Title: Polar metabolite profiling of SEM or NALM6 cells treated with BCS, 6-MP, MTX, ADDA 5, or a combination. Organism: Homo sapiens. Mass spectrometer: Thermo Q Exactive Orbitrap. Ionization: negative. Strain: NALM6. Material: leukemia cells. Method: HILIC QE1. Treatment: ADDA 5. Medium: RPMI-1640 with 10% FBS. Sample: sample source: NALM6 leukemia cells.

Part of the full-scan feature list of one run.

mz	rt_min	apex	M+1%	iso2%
175.025	6.16	2.1e6	-	-
141.019	6.16	2.0e6	-	-
165.997	6.16	1.8e6	-	-
230.011	6.16	1.6e6	22	14
203.020	6.16	1.5e6	-	-
259.978	6.16	1.5e6	-	-
217.036	6.16	1.4e6	-	-
139.999	6.16	1.3e6	-	-
307.003	6.16	1.1e6	-	-
201.982	6.16	1.1e6	-	-
307.067	6.16	1.0e6	-	-
275.980	6.16	1.0e6	-	-
229.987	6.16	1.0e6	-	-
272.003	6.16	9.9e5	-	-
280.069	6.16	8.6e5	-	-
72.993	6.16	7.9e5	-	-
130.999	6.16	7.9e5	-	-
137.036	6.16	7.3e5	-	-
219.051	6.16	7.2e5	-	-
244.008	6.16	6.3e5	-	-
229.959	6.16	6.2e5	-	-
152.035	6.16	6.0e5	-	-
187.098	6.16	5.4e5	-	-
202.036	6.16	4.8e5	-	-
244.046	6.16	4.6e5	-	-
353.037	6.16	4.3e5	-	-
104.035	6.16	4.2e5	-	-
174.041	6.16	4.1e5	-	-
277.057	6.18	1.0e6	-	-
405.030	6.18	5.7e5	-	-
333.019	6.19	6.9e6	17	-
275.022	6.19	6.0e6	6	-
382.966	6.19	4.9e6	14	-
322.003	6.19	4.8e6	16	-
321.001	6.19	4.5e6	-	-
298.003	6.19	4.4e6	13	5
289.029	6.19	4.1e6	21	-
85.030	6.19	3.9e6	-	-
319.987	6.19	3.8e6	24	8
278.013	6.19	3.4e6	13	-
